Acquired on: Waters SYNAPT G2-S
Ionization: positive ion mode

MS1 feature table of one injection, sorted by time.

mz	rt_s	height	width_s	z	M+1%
247.8909	321	3.6e2	19	-	-
182.1892	321	2.0e2	11	-	-
149.0225	321	1.9e2	14	-	-
179.0632	323	1.7e2	8	-	-
244.0374	326	3.5e2	8	-	-
243.1182	326	3.2e2	6	-	-
219.0553	326	1.8e2	11	-	-
234.8613	327	3.1e2	38	-	-
97.9612	327	2.3e2	19	-	-
214.1108	329	2.1e2	12	-	-
172.9931	330	7.4e2	4	-	-
236.9818	330	6.6e2	4	-	-
287.1808	330	3.2e2	9	-	-
186.9548	332	1.9e2	12	-	-
199.1786	332	1.6e2	9	-	-
173.0772	333	4.0e2	52	-	-
319.2227	335	6.1e2	5	-	-
177.1256	335	2.8e2	57	-	-
237.1460	337	1.7e2	12	-	-
99.9681	338	3.4e2	41	-	-
243.1177	338	2.6e2	15	-	-
275.8856	342	4.1e2	52	-	-
150.9129	342	1.9e2	22	-	-
197.9150	342	1.8e2	14	-	-
182.9591	342	1.8e2	14	-	-
230.8880	344	1.7e2	18	-	-
219.0567	344	1.2e2	6	-	-
329.1567	345	5.3e2	11	-	-
201.8856	345	4.7e2	19	-	-
104.0081	345	3.2e2	60	-	-
247.8908	345	2.9e2	19	-	-
553.2378	347	6.3e2	6	-	-
140.9594	347	1.8e2	22	-	-
258.8854	347	1.8e2	20	-	-
191.9387	349	5.7e2	45	-	-
140.9944	349	2.0e2	12	-	-
241.8814	349	1.9e2	30	-	-
766.3820	350	4.9e2	7	-	-
321.2394	350	4.0e2	9	-	-
128.9697	350	2.3e2	17	-	-
367.1715	350	1.5e2	9	-	-
197.9080	350	1.4e2	14	-	-
413.2632	352	3.8e2	25	-	-
301.0684	352	3.0e2	12	-	-
279.8632	352	2.8e2	41	-	-
223.9046	352	2.3e2	15	-	-
196.9107	352	2.2e2	43	-	-
387.2324	353	2.3e2	7	-	-
201.9544	353	2.0e2	24	-	-
271.1125	354	6.7e2	7	-	-
173.1639	354	5.7e2	6	-	-
262.8556	354	5.3e2	12	-	-
235.1300	354	1.8e2	14	-	-
255.1186	354	1.6e2	7	-	-
141.9575	356	4.7e2	46	-	-
219.8959	356	2.3e2	29	-	-
137.9628	356	1.8e2	31	-	-
172.8614	356	1.2e2	28	-	-
118.0854	357	3.2e2	22	-	-
158.0955	357	2.3e2	17	-	-
96.0777	357	1.6e2	23	-	-
260.8841	357	1.5e2	12	-	-
217.8582	358	3.2e2	21	-	-
212.8795	358	2.1e2	18	-	-
178.1208	358	2.0e2	29	-	-
199.1787	360	2.2e2	16	-	-
143.9573	360	1.5e2	24	-	-
236.9367	362	7.6e2	52	-	-
140.0671	362	7.1e2	13	-	-
301.0727	362	6.6e2	22	-	-
329.1909	362	2.7e2	12	-	-
72.9366	365	7.1e2	64	-	-
173.0777	365	3.8e2	15	-	-
140.9970	365	1.2e2	13	-	-
197.9131	366	2.0e2	23	-	-
87.9438	366	1.8e2	25	-	-
225.1064	368	5.5e2	7	-	-
275.8866	368	3.4e2	32	-	-
301.1963	368	2.7e2	6	-	-
144.9804	369	7.1e2	6	-	-
156.8883	369	5.0e2	15	-	-
194.1157	369	4.5e2	10	-	-
290.8552	369	4.1e2	25	-	-
165.9894	369	2.4e2	21	-	-
149.0586	369	2.4e2	9	-	-
128.9700	369	2.3e2	24	-	-
213.1099	369	2.2e2	13	-	-
172.8604	369	1.9e2	7	-	-
291.1539	369	1.7e2	9	-	-
163.1466	369	1.2e2	6	-	-
241.8811	371	2.8e2	17	-	-
185.1134	371	2.7e2	23	-	-
321.2399	371	2.7e2	7	-	-
215.8866	371	2.6e2	14	-	-
219.8952	371	1.8e2	27	-	-
307.8566	372	4.3e2	45	-	-
247.8896	372	3.6e2	15	-	-
94.9645	372	3.1e2	12	-	-
188.9353	372	2.2e2	23	-	-
218.1073	372	1.6e2	13	-	-
237.1437	372	1.5e2	7	-	-
191.9317	374	2.6e2	30	-	-
174.1274	374	2.2e2	12	-	-
236.1612	375	2.7e2	10	-	-
213.8876	375	2.0e2	15	-	-
447.2884	376	3.0e2	6	-	-
285.1644	376	3.0e2	15	-	-
193.9157	376	2.6e2	7	-	-
110.9596	376	2.6e2	18	-	-
97.9909	376	1.7e2	17	-	-
133.0631	376	1.5e2	13	-	-
214.9159	378	3.6e2	17	-	-
197.1717	378	2.9e2	7	-	-
111.9678	378	1.7e2	10	-	-
71.9290	379	3.3e2	26	-	-
182.9593	379	2.7e2	7	-	-
102.9537	379	2.3e2	37	-	-
257.1704	379	2.3e2	15	-	-
357.1857	379	1.9e2	7	-	-
192.9283	381	1.9e2	33	-	-
91.0535	381	1.2e2	19	-	-
118.0642	382	2.7e2	26	-	-
274.1697	382	1.7e2	8	-	-
207.1334	384	2.3e2	18	-	-
329.1901	384	1.5e2	16	-	-
261.1282	385	2.6e2	13	-	-
199.1791	385	2.4e2	19	-	-
138.9895	385	2.2e2	26	-	-
96.9710	385	2.1e2	10	-	-
185.8834	385	1.8e2	44	-	-
218.1519	387	4.2e2	10	-	-
114.9708	387	3.5e2	10	-	-
243.8812	387	3.1e2	10	-	-
258.8845	387	2.4e2	34	-	-
338.0425	390	4.9e2	12	-	-
323.0784	390	4.8e2	11	-	-
245.1331	390	2.4e2	15	-	-
116.9746	390	1.7e2	30	-	-
124.9556	390	1.4e2	33	-	-
131.9663	390	1.1e2	11	-	-
108.9603	392	2.2e2	19	-	-
234.8615	392	1.4e2	9	-	-
303.8796	394	2.1e2	24	-	-
219.0552	394	1.8e2	14	-	-
178.1235	394	1.8e2	13	-	-
149.0604	394	7.9e1	18	-	-
149.9058	395	2.7e2	38	-	-
260.8862	395	2.1e2	4	-	-
171.0981	395	2.0e2	30	-	-
281.0997	395	1.8e2	10	-	-
329.1542	397	7.3e2	5	-	-
142.9639	397	2.8e2	8	-	-
243.1189	397	2.6e2	34	-	-
140.9931	397	2.0e2	28	-	-
234.2201	397	1.8e2	24	-	-
890.9580	397	1.5e2	15	-	-
313.1573	397	1.5e2	19	-	-
179.1059	397	1.5e2	16	-	-
223.9056	397	1.4e2	12	-	-
111.9681	397	1.1e2	8	-	-
290.8561	398	3.9e2	57	-	-
104.0082	398	3.0e2	43	-	-
137.9628	398	2.9e2	29	-	-
146.9794	398	1.8e2	8	-	-
101.9628	398	1.7e2	19	-	-
878.7212	398	1.6e2	8	-	-
399.1986	398	1.4e2	8	-	-
895.7024	398	1.1e2	8	-	-
128.9707	399	2.0e2	17	-	-
197.9129	399	2.0e2	15	-	-
249.1442	399	1.8e2	28	-	-
161.1320	399	1.2e2	14	-	-
279.8615	400	3.9e2	50	-	-
97.9614	400	2.2e2	40	-	-
117.9584	402	4.2e2	37	-	-
413.2623	402	3.6e2	25	-	-
149.0226	402	3.5e2	9	-	-
271.1497	402	2.4e2	11	-	-
417.2431	402	2.4e2	7	-	-
392.8128	402	2.3e2	9	-	-
192.9390	402	1.9e2	23	-	-
241.8821	402	1.8e2	18	-	-
161.0950	403	2.7e2	49	-	-
96.9710	403	1.9e2	17	-	-
191.9304	403	1.7e2	9	-	-
169.9048	403	1.3e2	12	-	-
233.1145	403	9.9e1	15	-	-
117.9340	404	7.7e2	59	-	-
213.8865	404	2.7e2	15	-	-
229.0674	404	1.8e2	9	-	-
138.9713	404	1.3e2	22	-	-
921.7153	404	9.3e1	17	-	-
182.1888	405	2.9e2	9	-	-
158.0953	405	2.1e2	21	-	-
257.1455	405	2.1e2	12	-	-
258.8845	405	2.1e2	30	-	-
255.1178	405	1.8e2	7	-	-
213.1091	406	3.1e2	15	-	-
295.1864	406	2.7e2	19	-	-
121.1009	406	1.3e2	14	-	-
240.2300	406	1.2e2	9	-	-
175.1471	408	3.4e2	7	-	-
193.1584	408	2.5e2	6	-	-
357.1494	408	1.6e2	10	-	-
137.9631	409	2.9e2	25	-	-
277.1762	409	2.3e2	9	-	-
196.9112	409	2.1e2	42	-	-
297.2142	409	2.0e2	16	-	-
185.1132	409	1.9e2	19	-	-
209.1144	409	1.7e2	10	-	-
174.1262	409	1.4e2	12	-	-
126.9710	409	1.1e2	9	-	-
189.1621	410	3.2e2	9	-	-
74.9371	410	2.6e2	9	-	-
119.0849	410	2.2e2	23	-	-
228.1925	410	2.2e2	13	-	-
225.9108	410	1.7e2	24	-	-
179.0620	410	1.5e2	12	-	-
140.0672	411	6.0e2	10	-	-
919.7067	411	3.8e2	27	-	-
95.0852	411	2.5e2	10	-	-
186.9555	411	2.3e2	43	-	-
269.0968	411	2.0e2	20	-	-
167.9856	411	1.4e2	23	-	-
146.9787	411	1.1e2	15	-	-
150.9128	411	9.3e1	9	-	-
156.0750	414	1.7e2	9	-	-
350.2536	414	1.4e2	13	-	-
251.1622	415	5.6e2	10	-	-
136.9298	415	1.9e2	26	-	-
855.7353	415	1.9e2	16	-	-
216.1255	415	1.5e2	17	-	-
245.8934	415	1.4e2	19	-	-
365.1661	416	7.0e2	5	-	-
201.8857	416	4.2e2	56	-	-
240.8843	416	1.8e2	19	-	-
281.0997	418	2.2e2	16	-	-
921.7095	418	2.1e2	7	-	-
212.8786	418	1.8e2	16	-	-
109.1005	418	1.7e2	11	-	-
110.9598	418	1.6e2	12	-	-
257.1456	418	1.6e2	16	-	-
232.9874	418	1.5e2	22	-	-
307.8582	419	3.0e2	13	-	-
101.9639	419	1.5e2	25	-	-
219.0535	419	1.5e2	5	-	-
365.1997	420	7.7e2	8	-	-
145.9285	420	6.0e2	10	-	-
325.2048	420	3.1e2	9	-	-
191.9339	420	3.1e2	10	-	-
223.9047	420	2.6e2	12	-	-
301.1610	420	2.5e2	7	-	-
140.9601	420	2.3e2	39	-	-
213.8865	420	2.1e2	10	-	-
217.8606	420	1.9e2	4	-	-
225.1467	421	6.9e2	5	-	-
381.1773	421	4.9e2	9	-	-
114.0904	421	2.3e2	7	-	-
275.8846	422	2.0e2	23	-	-
71.9395	422	1.7e2	13	-	-
178.1212	422	1.7e2	39	-	-
137.0957	422	1.4e2	10	-	-
365.2025	424	3.5e2	8	-	-
107.0844	424	1.9e2	19	-	-
219.8960	424	1.9e2	36	-	-
209.1525	424	1.8e2	10	-	-
192.1374	424	1.4e2	10	-	-
177.0890	424	1.2e2	8	-	-
151.9208	426	3.9e2	9	-	-
343.2089	426	3.4e2	9	-	-
295.1879	426	3.1e2	9	-	-
262.1095	426	2.3e2	16	-	-
291.1548	426	1.9e2	28	-	-
249.1438	426	1.9e2	21	-	-
197.9087	426	1.7e2	10	-	-
76.9328	426	1.6e2	15	-	-
856.7397	426	1.6e2	13	-	-
193.9142	426	1.1e2	16	-	-
209.9404	426	9.1e1	14	-	-
112.9658	427	4.5e2	20	-	-
429.2370	427	2.8e2	15	-	-
213.1081	427	2.4e2	32	-	-
460.3521	427	2.4e2	5	-	-
219.1371	427	2.3e2	8	-	-
185.1136	427	1.7e2	16	-	-
123.0792	427	1.4e2	9	-	-
297.2151	427	1.3e2	12	-	-
145.0999	427	1.3e2	13	-	-
191.1413	428	2.7e2	4	-	-
158.0951	428	2.3e2	16	-	-
891.2033	429	1.8e2	9	-	-
289.1749	429	1.4e2	8	-	-
133.0634	430	2.6e2	40	-	-
264.0812	430	2.2e2	5	-	-
387.1959	431	2.0e2	6	-	-
234.8599	431	1.3e2	11	-	-
125.9850	432	4.2e2	17	-	-
108.9606	432	3.2e2	21	-	-
185.8836	432	2.8e2	7	-	-
156.8904	432	2.4e2	6	-	-
235.1660	432	2.0e2	18	-	-
212.8795	432	1.4e2	11	-	-
279.1553	432	1.3e2	25	-	-
275.1585	432	1.3e2	13	-	-
191.1041	432	1.2e2	8	-	-
867.6810	432	1.1e2	13	-	-
121.1002	434	2.3e2	31	-	-
140.9901	434	1.8e2	9	-	-
205.1208	434	1.2e2	7	-	-
171.1364	435	6.6e2	4	-	-
236.9387	435	3.2e2	22	-	-
279.8622	435	2.6e2	27	-	-
196.9104	435	1.8e2	10	-	-
244.0852	435	1.5e2	8	-	-
249.1445	435	1.2e2	9	-	-
894.7040	436	4.9e2	13	1	77
194.1160	436	3.9e2	21	-	-
219.1717	436	3.0e2	6	-	-
183.0963	436	2.2e2	12	-	-
277.1726	436	1.3e2	11	-	-
395.1631	437	5.6e2	6	-	-
411.1386	437	4.4e2	7	-	-
118.0853	437	4.3e2	25	-	-
243.1178	437	3.0e2	16	-	-
305.1538	437	1.3e2	13	-	-
261.1262	439	2.0e2	12	-	-
191.9304	439	1.5e2	13	-	-
267.1916	441	1.7e2	9	-	-
611.2409	442	5.2e2	3	-	-
627.2157	442	4.6e2	7	-	-
181.0843	442	3.5e2	6	-	-
229.1038	442	3.0e2	9	-	-
192.9377	442	1.5e2	14	-	-
243.0838	443	4.6e2	8	-	-
217.1583	443	2.2e2	10	-	-
131.0842	443	1.4e2	11	-	-
896.7016	443	1.3e2	13	-	-
87.9448	443	1.0e2	12	-	-
883.7556	443	9.9e1	12	-	-
301.0728	444	4.8e2	12	-	-
920.7204	444	4.7e2	14	-	-
600.5022	444	2.7e2	22	-	-
141.0683	444	1.7e2	8	-	-
260.8845	444	1.4e2	15	-	-
109.1009	444	1.3e2	12	-	-
209.1520	445	4.9e2	7	-	-
904.7321	445	3.7e2	7	-	-
231.1720	445	3.4e2	4	-	-
213.8870	445	2.3e2	22	-	-
215.8878	445	2.3e2	29	-	-
247.8888	445	2.2e2	21	-	-
185.1132	445	2.1e2	16	-	-
232.8897	445	1.6e2	5	-	-
219.0549	445	1.5e2	12	-	-
158.0944	445	1.4e2	12	-	-
245.8799	445	1.1e2	7	-	-
992.0574	446	7.2e2	4	-	-
141.9820	446	7.2e2	39	-	-
269.0978	447	3.0e2	12	-	-
301.1599	447	2.3e2	15	-	-
179.1056	447	2.2e2	17	-	-
381.1797	447	1.8e2	16	-	-
187.1248	447	1.4e2	22	-	-
149.9058	447	1.2e2	5	-	-
351.1173	448	3.9e2	3	-	-
170.0948	448	3.4e2	7	-	-
191.9388	448	3.2e2	30	-	-
243.0803	448	2.8e2	5	-	-
233.0766	448	2.4e2	8	-	-
163.0737	448	1.8e2	33	-	-
174.1262	448	1.5e2	22	-	-
905.7363	448	1.3e2	9	-	-
173.0775	449	4.4e2	15	-	-
878.7203	449	4.2e2	13	-	-
171.1376	449	2.2e2	11	-	-
258.8852	449	1.7e2	17	-	-
221.1490	449	1.6e2	7	-	-
161.0931	449	1.2e2	5	-	-
299.1795	450	6.2e2	4	-	-
96.9712	450	2.6e2	17	-	-
269.0942	450	2.5e2	8	-	-
119.0846	450	1.8e2	9	-	-
140.9904	450	1.6e2	11	-	-
946.7320	450	1.3e2	16	-	-
158.1526	450	1.1e2	13	-	-
126.9584	451	4.4e2	9	-	-
431.2571	451	2.4e2	18	-	-
460.3536	451	2.2e2	22	-	-
247.1139	452	4.9e2	7	-	-
352.9838	452	3.6e2	7	-	-
118.0650	452	2.0e2	12	-	-
251.1616	452	1.7e2	9	-	-
350.2522	452	1.7e2	13	-	-
616.1692	452	1.5e2	11	-	-
383.2397	452	1.2e2	12	-	-
317.1327	454	4.3e2	11	-	-
338.2752	454	3.4e2	10	-	-
117.9600	454	2.4e2	9	-	-
343.2066	454	1.9e2	8	-	-
136.9308	454	1.9e2	12	-	-
